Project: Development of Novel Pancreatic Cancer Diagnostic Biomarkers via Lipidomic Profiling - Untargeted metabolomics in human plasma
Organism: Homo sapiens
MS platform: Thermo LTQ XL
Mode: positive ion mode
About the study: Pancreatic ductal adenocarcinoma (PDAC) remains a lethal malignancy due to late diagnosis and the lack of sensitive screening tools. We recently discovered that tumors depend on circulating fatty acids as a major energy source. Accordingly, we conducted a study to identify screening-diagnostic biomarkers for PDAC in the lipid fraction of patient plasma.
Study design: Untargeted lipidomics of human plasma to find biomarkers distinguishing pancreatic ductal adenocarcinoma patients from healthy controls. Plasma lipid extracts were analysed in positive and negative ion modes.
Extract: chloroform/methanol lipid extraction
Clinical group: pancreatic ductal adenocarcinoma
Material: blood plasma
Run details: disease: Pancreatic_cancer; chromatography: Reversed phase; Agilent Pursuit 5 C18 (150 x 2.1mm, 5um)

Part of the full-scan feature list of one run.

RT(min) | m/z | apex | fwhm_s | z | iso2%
0.21 | 152.946 | 3.8e5 | 16 | - | -
0.38 | 121.121 | 3.5e7 | 31 | - | -
0.84 | 152.946 | 3.1e5 | 7 | - | -
1.02 | 103.111 | 2.2e7 | 5 | - | -
1.02 | 115.282 | 6.1e5 | 4 | - | -
1.02 | 145.902 | 5.3e5 | 2 | - | -
1.05 | 121.121 | 4.6e7 | 6 | - | -
1.09 | 261.010 | 7.8e5 | 2 | - | -
1.11 | 203.052 | 1.1e7 | 10 | - | -
1.11 | 279.218 | 5.3e6 | 7 | 2 | -
1.11 | 258.213 | 3.9e6 | 8 | 2 | -
1.11 | 80.947 | 1.5e6 | 4 | - | -
1.11 | 116.070 | 1.4e6 | 8 | - | -
1.14 | 83.046 | 9.1e6 | 10 | - | -
1.14 | 281.171 | 2.7e6 | 18 | - | -
1.14 | 118.086 | 2.2e6 | 14 | - | -
1.14 | 216.921 | 1.2e6 | 3 | - | -
1.14 | 115.036 | 1.1e6 | 10 | - | -
1.16 | 219.025 | 4.4e6 | 11 | - | -
1.18 | 271.039 | 1.2e6 | 4 | - | -
1.19 | 140.067 | 1.1e6 | 6 | - | -
1.19 | 225.033 | 1.1e6 | 4 | - | -
1.21 | 90.976 | 3.8e6 | 11 | - | -
1.21 | 158.963 | 3.2e6 | 10 | - | -
1.21 | 226.950 | 2.7e6 | 9 | - | -
1.21 | 242.924 | 1.7e6 | 8 | - | -
1.21 | 135.002 | 1.5e6 | 9 | - | -
1.21 | 106.950 | 1.4e6 | 9 | - | -
1.21 | 174.937 | 1.1e6 | 5 | - | -
1.25 | 157.083 | 1.6e6 | 17 | - | -
1.29 | 166.085 | 1.8e6 | 11 | - | -
1.30 | 132.101 | 4.0e6 | 16 | - | -
1.32 | 205.096 | 9.8e5 | 7 | - | -
1.33 | 245.135 | 2.1e6 | 3 | - | -
1.46 | 229.140 | 5.4e6 | 11 | - | -
1.47 | 207.158 | 4.6e6 | 5 | - | -
1.48 | 224.184 | 1.6e6 | 4 | - | -
1.48 | 259.110 | 9.0e5 | 6 | - | -
1.51 | 359.202 | 2.3e6 | 5 | - | -
1.51 | 391.228 | 2.0e6 | 4 | - | -
1.57 | 281.171 | 6.9e5 | 3 | - | -
1.61 | 259.110 | 2.6e6 | 4 | - | -
1.63 | 405.244 | 1.1e6 | 4 | - | -
1.63 | 373.218 | 9.4e5 | 3 | - | -
1.64 | 121.122 | 3.5e7 | 22 | - | -
1.68 | 61.064 | 9.9e6 | 165 | - | -
1.69 | 376.257 | 3.3e7 | 9 | - | -
1.73 | 393.284 | 2.3e7 | 11 | 1 | -
1.73 | 398.239 | 8.2e6 | 20 | 1 | -
1.73 | 377.261 | 7.7e6 | 8 | - | -
1.78 | 121.122 | 4.1e7 | 58 | 1 | -
1.78 | 103.111 | 1.9e7 | 158 | 1 | -
1.78 | 79.075 | 4.3e6 | 112 | - | -
1.81 | 419.259 | 8.0e5 | 4 | - | -
1.84 | 83.046 | 5.9e5 | 53 | - | -
1.85 | 327.007 | 4.8e5 | 3 | - | -
2.00 | 189.096 | 4.4e5 | 31 | - | -
2.01 | 145.016 | 1.4e6 | 89 | - | -
2.01 | 195.035 | 5.1e5 | 42 | - | -
2.09 | 135.101 | 1.4e6 | 155 | - | -
2.10 | 62.068 | 4.4e5 | 32 | - | -
2.11 | 205.074 | 1.6e6 | 89 | - | -
2.23 | 199.168 | 6.4e5 | 46 | - | -
2.24 | 157.083 | 7.4e5 | 61 | - | -
2.24 | 260.192 | 6.4e5 | 29 | - | -
2.24 | 149.116 | 5.3e5 | 50 | - | -
2.36 | 249.181 | 6.2e5 | 9 | - | -
2.37 | 244.226 | 5.5e5 | 9 | - | -
2.39 | 191.178 | 4.2e5 | 5 | - | -
2.50 | 241.176 | 3.8e5 | 3 | - | -
2.51 | 219.194 | 5.7e5 | 5 | - | -
2.58 | 62.068 | 4.8e5 | 4 | - | -
2.62 | 235.168 | 4.2e5 | 2 | - | -
2.67 | 325.215 | 8.8e5 | 15 | - | -
2.71 | 274.273 | 7.1e5 | 8 | - | -
2.77 | 341.207 | 6.9e5 | 6 | - | -
2.78 | 365.207 | 9.4e5 | 15 | - | -
2.84 | 121.122 | 3.3e7 | 47 | - | -
2.84 | 313.142 | 1.5e6 | 5 | - | -
2.88 | 259.189 | 1.8e7 | 7 | 1 | -
2.88 | 281.171 | 5.8e6 | 7 | - | -
2.88 | 288.288 | 2.5e6 | 11 | - | -
2.88 | 276.216 | 1.8e6 | 6 | - | -
2.88 | 185.116 | 1.3e6 | 7 | - | -
2.93 | 149.023 | 1.4e6 | 7 | - | -
2.93 | 279.158 | 6.3e6 | 7 | 1 | -
2.93 | 301.140 | 3.1e6 | 6 | - | -
2.93 | 205.084 | 2.0e6 | 7 | - | -
2.94 | 360.252 | 1.5e6 | 6 | - | -
2.94 | 365.207 | 1.0e6 | 4 | - | -
3.01 | 205.074 | 8.6e5 | 15 | - | -
3.01 | 145.016 | 6.6e5 | 14 | - | -
3.01 | 260.236 | 6.4e5 | 4 | - | -
3.05 | 200.200 | 7.7e5 | 3 | - | -
3.06 | 393.310 | 3.7e7 | 5 | 1 | 3
3.06 | 415.291 | 2.6e6 | 6 | - | -
3.14 | 157.083 | 5.6e5 | 13 | - | -
3.16 | 288.288 | 1.7e6 | 7 | - | -
3.21 | 290.283 | 5.5e6 | 8 | 1 | -
3.22 | 273.205 | 9.6e5 | 3 | - | -
3.26 | 199.168 | 1.3e7 | 5 | 1 | -
3.26 | 287.220 | 1.1e7 | 5 | 1 | -
3.26 | 304.247 | 8.4e6 | 5 | 1 | -
3.26 | 309.202 | 7.5e6 | 6 | 1 | -
3.26 | 111.116 | 2.7e6 | 6 | - | -
3.30 | 247.226 | 2.1e6 | 5 | - | -
3.30 | 264.252 | 1.2e6 | 4 | - | -
3.32 | 269.207 | 1.1e6 | 4 | - | -
3.35 | 157.083 | 4.7e5 | 8 | - | -
3.35 | 145.016 | 4.1e5 | 6 | - | -
3.36 | 329.257 | 9.4e5 | 5 | - | -
3.40 | 205.074 | 5.3e5 | 8 | - | -
3.40 | 149.116 | 4.1e5 | 5 | - | -
3.40 | 279.158 | 3.6e5 | 5 | - | -
3.43 | 185.116 | 3.5e5 | 7 | - | -
3.47 | 468.306 | 3.1e6 | 4 | 1 | -
3.47 | 490.288 | 7.0e5 | 4 | - | -
3.47 | 542.322 | 1.4e6 | 4 | - | -
3.49 | 195.035 | 4.4e5 | 21 | - | -
3.51 | 323.197 | 1.5e6 | 4 | - | -
3.51 | 285.241 | 5.8e5 | 5 | - | -
3.51 | 301.215 | 3.3e6 | 4 | 1 | -
3.51 | 318.241 | 1.4e6 | 4 | - | -
3.51 | 304.247 | 4.5e5 | 2 | - | -
3.57 | 316.319 | 4.5e5 | 10 | - | -
3.57 | 149.116 | 3.8e5 | 9 | - | -
3.57 | 62.067 | 3.3e5 | 5 | - | -
3.58 | 315.230 | 3.4e5 | 2 | - | -
3.60 | 494.321 | 5.0e6 | 5 | 1 | -
3.60 | 516.304 | 1.1e6 | 5 | - | -
3.63 | 185.116 | 3.4e5 | 6 | - | -
3.67 | 228.231 | 1.3e6 | 4 | - | -
3.71 | 568.337 | 1.4e6 | 4 | 1 | -
3.73 | 482.322 | 6.4e5 | 4 | - | -
3.74 | 544.337 | 2.1e6 | 5 | 1 | -
3.74 | 526.290 | 4.9e5 | 2 | - | -
3.77 | 520.337 | 9.4e6 | 5 | 1 | -
3.77 | 200.200 | 1.1e6 | 4 | - | -
3.78 | 542.319 | 8.9e5 | 5 | - | -
3.79 | 320.257 | 1.1e6 | 4 | - | -
3.79 | 301.236 | 4.7e5 | 2 | - | -
3.80 | 303.231 | 4.8e6 | 4 | 1 | -
3.80 | 325.212 | 1.2e6 | 4 | - | -
3.81 | 285.220 | 7.8e5 | 4 | - | -
3.81 | 478.291 | 5.7e5 | 2 | - | -
3.88 | 344.257 | 9.2e6 | 3 | 1 | -
3.88 | 327.231 | 5.7e6 | 3 | 1 | -
3.88 | 349.212 | 3.3e6 | 3 | 1 | -
3.88 | 316.319 | 1.0e6 | 5 | - | -
3.90 | 275.257 | 5.7e5 | 3 | - | -
3.91 | 546.354 | 4.2e5 | 2 | - | -
3.93 | 518.319 | 1.4e6 | 13 | - | -
3.98 | 496.337 | 2.9e7 | 7 | 1 | 4
4.01 | 454.290 | 5.1e5 | 3 | - | -
4.03 | 280.262 | 1.7e6 | 6 | - | -
4.05 | 242.246 | 9.5e5 | 3 | - | -
4.06 | 522.353 | 1.2e7 | 5 | 1 | 4
4.06 | 544.335 | 9.6e5 | 5 | - | -
4.06 | 289.272 | 5.3e5 | 3 | - | -
4.11 | 372.309 | 2.1e6 | 3 | - | -
4.11 | 377.264 | 9.3e5 | 3 | - | -
4.11 | 355.282 | 7.3e5 | 2 | - | -
4.15 | 480.343 | 3.1e6 | 4 | - | -
4.15 | 343.319 | 1.6e6 | 14 | - | -
4.15 | 214.252 | 9.2e5 | 8 | - | -
4.15 | 348.309 | 8.1e5 | 9 | - | -
4.16 | 365.301 | 8.2e5 | 8 | - | -
4.17 | 256.262 | 1.3e7 | 4 | 1 | -
4.17 | 278.244 | 1.4e6 | 3 | - | -
4.20 | 325.309 | 2.3e6 | 14 | - | -
4.20 | 331.283 | 7.9e5 | 9 | - | -
4.20 | 510.353 | 1.6e6 | 4 | - | -
4.24 | 482.358 | 4.7e6 | 3 | 1 | -
4.25 | 304.260 | 5.3e6 | 3 | - | -
4.27 | 563.548 | 1.1e6 | 2 | - | -
4.28 | 282.278 | 3.1e7 | 5 | 1 | -
4.28 | 228.231 | 2.3e7 | 3 | 1 | -
4.28 | 346.273 | 3.2e6 | 4 | - | -
4.28 | 270.278 | 1.3e6 | 2 | - | -
4.29 | 303.288 | 3.3e6 | 4 | - | -
4.31 | 353.265 | 1.5e6 | 14 | - | -
4.32 | 508.374 | 1.6e6 | 4 | - | -
4.32 | 331.283 | 1.1e6 | 4 | - | -
4.32 | 348.309 | 1.0e6 | 4 | - | -
4.36 | 230.247 | 2.9e6 | 8 | - | -
4.36 | 283.273 | 2.4e6 | 3 | - | -
4.36 | 357.298 | 8.8e5 | 3 | - | -
4.36 | 374.325 | 2.0e6 | 3 | - | -
4.36 | 379.280 | 1.1e6 | 3 | - | -
4.39 | 524.368 | 1.3e7 | 6 | - | -
4.39 | 546.351 | 2.0e6 | 5 | 1 | -
4.39 | 104.114 | 5.5e5 | 16 | - | -
4.43 | 525.372 | 3.8e6 | 6 | 1 | -
4.44 | 482.322 | 4.5e5 | 3 | - | -
4.46 | 318.314 | 1.1e6 | 8 | - | -
4.47 | 298.309 | 3.3e6 | 4 | 1 | -
4.47 | 398.325 | 3.5e5 | 3 | - | -
4.49 | 316.319 | 7.7e5 | 8 | - | -
4.50 | 260.192 | 4.2e5 | 12 | - | -
4.52 | 242.247 | 4.3e6 | 4 | 1 | -
4.53 | 270.278 | 1.1e7 | 4 | 1 | -
4.53 | 292.259 | 7.4e5 | 2 | - | -
4.56 | 324.324 | 6.1e5 | 2 | - | -
4.57 | 281.171 | 4.0e5 | 3 | - | -
4.62 | 284.293 | 1.0e7 | 4 | 1 | -
4.62 | 306.275 | 4.9e6 | 3 | - | -
4.62 | 381.296 | 8.5e5 | 2 | - | -
4.64 | 413.264 | 6.7e6 | 5 | 1 | -
4.65 | 391.282 | 2.6e7 | 5 | 1 | -
4.65 | 279.158 | 1.1e6 | 4 | - | -
4.65 | 149.022 | 1.6e6 | 5 | - | -
4.69 | 332.291 | 2.3e6 | 3 | - | -
4.69 | 473.315 | 1.8e6 | 4 | - | -
4.69 | 310.309 | 8.0e6 | 3 | 1 | -
4.69 | 371.314 | 3.7e6 | 4 | - | -
4.69 | 510.389 | 1.2e6 | 2 | - | -
4.69 | 381.295 | 1.1e6 | 2 | - | -
4.70 | 376.340 | 1.1e6 | 2 | - | -
4.73 | 312.325 | 3.0e6 | 4 | - | -
4.74 | 298.309 | 8.3e5 | 4 | - | -
4.75 | 256.262 | 3.8e7 | 4 | 1 | 1
4.76 | 284.293 | 5.6e5 | 3 | - | -
4.81 | 336.325 | 9.0e5 | 4 | - | -
4.82 | 104.114 | 4.4e5 | 23 | - | -
4.82 | 311.304 | 1.6e6 | 4 | - | -
4.85 | 199.168 | 3.3e5 | 12 | - | -
4.86 | 219.173 | 2.8e5 | 2 | - | -
4.86 | 388.340 | 2.2e5 | 2 | - | -
4.90 | 325.309 | 4.8e5 | 5 | - | -
4.91 | 796.546 | 3.3e5 | 4 | - | -
4.92 | 281.171 | 3.8e5 | 17 | - | -
4.92 | 195.035 | 3.5e5 | 22 | - | -
4.93 | 326.340 | 4.2e6 | 4 | 1 | -
4.93 | 230.246 | 4.6e5 | 15 | - | -
4.93 | 260.192 | 3.7e5 | 22 | - | -
4.96 | 280.262 | 5.3e5 | 3 | - | -
4.96 | 282.278 | 4.4e5 | 17 | - | -
4.97 | 774.561 | 4.8e5 | 5 | - | -
5.00 | 270.278 | 5.9e6 | 5 | 1 | -
5.01 | 298.309 | 1.0e7 | 4 | 1 | -
5.01 | 320.291 | 8.9e5 | 4 | - | -
5.05 | 312.325 | 7.2e5 | 5 | - | -
5.05 | 352.356 | 5.4e5 | 4 | - | -
5.05 | 822.561 | 3.7e5 | 5 | - | -
5.13 | 360.322 | 1.9e6 | 5 | - | -
5.13 | 338.340 | 1.9e7 | 5 | 1 | -
5.13 | 98.984 | 9.5e5 | 5 | - | -
5.15 | 323.233 | 1.6e6 | 5 | - | -
5.15 | 211.108 | 5.9e5 | 3 | - | -
5.16 | 435.358 | 1.9e7 | 5 | 1 | 3
5.16 | 457.339 | 2.1e6 | 6 | - | -
5.17 | 424.340 | 5.8e5 | 11 | - | -
5.21 | 340.355 | 4.3e6 | 4 | 1 | -
5.22 | 268.299 | 3.1e5 | 2 | - | -
5.24 | 285.297 | 8.0e6 | 6 | - | -
5.26 | 445.365 | 3.4e5 | 2 | - | -
5.26 | 284.293 | 4.0e7 | 6 | - | -
5.26 | 286.300 | 7.0e5 | 5 | - | -
5.29 | 368.387 | 3.1e5 | 3 | - | -
5.31 | 298.309 | 1.7e6 | 5 | 1 | -
5.31 | 366.321 | 3.0e5 | 3 | - | -
5.33 | 354.371 | 2.7e5 | 3 | - | -
5.34 | 230.247 | 2.3e5 | 15 | - | -
5.34 | 338.340 | 2.1e5 | 2 | - | -
5.41 | 135.101 | 5.5e5 | 53 | - | -
5.41 | 104.114 | 3.4e5 | 53 | - | -
5.41 | 802.593 | 2.7e5 | 4 | - | -
5.46 | 466.532 | 5.9e5 | 22 | - | -
5.50 | 308.293 | 7.9e5 | 3 | - | -
5.50 | 467.535 | 2.1e5 | 10 | - | -
5.52 | 298.309 | 4.6e5 | 4 | - | -
5.52 | 260.192 | 3.6e5 | 50 | - | -
5.52 | 185.116 | 1.8e5 | 3 | - | -
5.53 | 244.262 | 2.6e5 | 25 | - | -
5.55 | 394.402 | 2.4e5 | 2 | - | -
5.57 | 429.371 | 3.1e6 | 4 | 1 | -
5.57 | 312.324 | 4.7e5 | 4 | - | -
5.57 | 469.363 | 3.5e5 | 4 | - | -
5.57 | 391.282 | 2.0e5 | 19 | - | -
5.61 | 396.418 | 7.4e5 | 7 | 1 | -
5.63 | 340.356 | 5.9e5 | 4 | - | -
5.64 | 281.171 | 4.3e5 | 50 | - | -
5.65 | 195.035 | 3.9e5 | 51 | - | -
5.65 | 366.371 | 4.8e5 | 3 | - | -
5.65 | 326.340 | 2.7e5 | 3 | - | -
5.65 | 157.083 | 2.3e5 | 46 | - | -
5.65 | 199.168 | 1.9e5 | 29 | - | -
5.65 | 149.116 | 1.9e5 | 26 | - | -
5.70 | 675.540 | 1.6e6 | 6 | 1 | -
5.76 | 322.309 | 2.4e5 | 3 | - | -
5.81 | 701.556 | 1.3e6 | 6 | 1 | -
5.81 | 143.045 | 1.2e5 | 4 | - | -
5.82 | 312.325 | 4.8e5 | 5 | - | -
5.85 | 396.418 | 4.4e5 | 5 | - | -
5.89 | 442.351 | 8.8e5 | 5 | 1 | -
5.94 | 209.051 | 4.0e5 | 50 | - | -
5.94 | 429.370 | 3.6e5 | 7 | - | -
5.95 | 730.534 | 3.1e5 | 7 | - | -
5.98 | 83.046 | 1.6e5 | 20 | - | -
5.98 | 731.537 | 1.5e5 | 3 | - | -
5.99 | 689.556 | 4.8e5 | 5 | 1 | -
5.99 | 407.383 | 2.6e5 | 16 | - | -
6.03 | 756.550 | 3.2e5 | 4 | 1 | -
6.03 | 185.097 | 1.7e5 | 5 | - | -
6.12 | 780.549 | 8.8e5 | 6 | 1 | 14
6.12 | 62.067 | 9.4e4 | 3 | - | -
6.18 | 424.449 | 4.1e5 | 5 | 1 | -
6.18 | 185.092 | 1.5e5 | 7 | - | -
6.18 | 143.045 | 1.1e5 | 4 | - | -
6.18 | 242.283 | 1.5e5 | 8 | - | -
6.19 | 756.550 | 2.4e5 | 6 | - | -
6.22 | 782.565 | 1.5e5 | 4 | - | -
6.23 | 680.477 | 1.6e5 | 4 | - | -
6.24 | 121.121 | 7.2e6 | 14 | - | -
6.24 | 663.450 | 7.8e5 | 6 | 1 | -
6.26 | 703.571 | 3.3e6 | 5 | 1 | 9
6.26 | 400.340 | 2.0e5 | 10 | - | -
6.29 | 145.881 | 1.2e5 | 4 | - | -
6.35 | 806.565 | 6.1e5 | 7 | 1 | 14
6.39 | 185.116 | 6.6e4 | 7 | - | -
6.40 | 732.550 | 2.9e5 | 5 | 1 | -
6.40 | 199.168 | 9.6e4 | 21 | - | -
6.41 | 729.587 | 7.9e4 | 4 | - | -
6.42 | 195.035 | 9.9e4 | 13 | - | -
6.48 | 782.567 | 7.6e5 | 6 | 1 | 11
6.50 | 115.260 | 6.5e4 | 7 | - | -
6.51 | 808.581 | 1.0e5 | 6 | - | -
6.55 | 62.067 | 5.4e4 | 5 | - | -
6.57 | 758.566 | 1.2e6 | 8 | 1 | 11
6.69 | 242.283 | 4.8e5 | 8 | - | -
6.69 | 195.035 | 1.7e5 | 10 | - | -
6.70 | 209.051 | 1.9e5 | 11 | - | -
6.71 | 379.352 | 1.5e6 | 7 | 1 | -
6.71 | 185.092 | 1.3e5 | 8 | - | -
6.82 | 429.370 | 2.9e5 | 9 | - | -
6.82 | 808.582 | 2.6e5 | 9 | - | -
6.86 | 784.581 | 1.4e6 | 5 | 1 | -
6.86 | 792.586 | 3.3e5 | 5 | - | -
6.87 | 818.602 | 3.6e5 | 4 | - | -
6.87 | 61.064 | 3.6e6 | 10 | - | -
6.87 | 452.480 | 6.2e5 | 9 | - | -
6.87 | 810.597 | 3.7e5 | 5 | - | -
6.91 | 369.349 | 2.9e6 | 4 | 1 | -
6.91 | 742.570 | 1.0e6 | 5 | 1 | -
6.91 | 718.572 | 2.9e5 | 4 | - | -
6.91 | 772.581 | 3.3e5 | 3 | - | -
6.92 | 768.587 | 1.7e6 | 4 | 1 | -
6.93 | 426.355 | 9.1e5 | 9 | - | -
6.95 | 794.602 | 4.1e5 | 3 | - | -
6.95 | 259.189 | 1.2e6 | 21 | 1 | -
6.96 | 258.278 | 2.0e6 | 21 | - | -
6.96 | 209.050 | 2.3e5 | 5 | - | -
6.96 | 281.171 | 1.8e5 | 2 | - | -
7.00 | 731.602 | 2.7e5 | 6 | 1 | -
7.02 | 734.567 | 1.5e5 | 5 | - | -
7.03 | 834.597 | 1.6e5 | 6 | 1 | -
7.11 | 760.582 | 1.1e6 | 8 | 1 | 11
7.21 | 810.596 | 4.1e5 | 6 | 1 | -
7.25 | 143.045 | 9.7e4 | 6 | - | -
7.26 | 185.092 | 1.2e5 | 11 | - | -
7.26 | 281.171 | 1.1e5 | 5 | - | -
7.35 | 786.596 | 7.7e5 | 11 | 1 | 13
7.49 | 258.278 | 2.3e6 | 11 | 1 | -
7.49 | 143.045 | 1.7e5 | 15 | - | -
7.51 | 83.046 | 1.5e5 | 7 | - | -
7.58 | 812.613 | 3.0e5 | 11 | - | -
7.63 | 813.617 | 1.6e5 | 6 | - | -
7.70 | 480.512 | 1.5e6 | 6 | 1 | -
7.70 | 746.603 | 2.4e5 | 7 | - | -
7.70 | 199.168 | 1.6e5 | 30 | - | -
7.76 | 157.083 | 1.9e5 | 28 | - | -
7.77 | 391.282 | 1.6e5 | 9 | - | -
7.81 | 276.215 | 1.7e5 | 9 | - | -
7.81 | 796.618 | 1.5e5 | 4 | - | -
7.84 | 185.109 | 1.4e5 | 3 | - | -
7.88 | 759.634 | 3.0e5 | 8 | - | -
7.91 | 185.092 | 4.7e5 | 8 | - | -
7.91 | 143.045 | 3.3e5 | 8 | - | -
7.91 | 115.014 | 1.8e5 | 5 | - | -
7.91 | 83.046 | 1.7e5 | 18 | - | -
7.91 | 785.649 | 2.1e5 | 7 | - | -
8.02 | 788.613 | 4.2e5 | 9 | 1 | -
8.15 | 811.665 | 5.0e5 | 10 | 1 | -
8.21 | 494.527 | 1.4e5 | 5 | - | -
8.26 | 199.168 | 1.7e5 | 20 | - | -
8.28 | 259.281 | 2.4e5 | 32 | - | -
8.31 | 185.092 | 3.2e5 | 5 | - | -
8.31 | 143.045 | 2.1e5 | 7 | - | -
8.32 | 185.096 | 2.7e5 | 5 | - | -
8.33 | 258.278 | 1.5e6 | 44 | - | -
8.34 | 612.553 | 2.9e5 | 6 | - | -
8.37 | 391.282 | 2.3e5 | 45 | - | -
8.40 | 185.103 | 2.0e5 | 4 | - | -
8.40 | 638.568 | 2.1e5 | 5 | - | -
8.46 | 199.168 | 2.0e5 | 7 | - | -
8.46 | 370.353 | 1.7e5 | 8 | - | -
8.47 | 276.215 | 2.1e5 | 26 | - | -
8.49 | 799.665 | 1.7e5 | 4 | - | -
8.50 | 369.349 | 6.5e5 | 40 | - | -
8.57 | 195.035 | 3.0e5 | 93 | - | -
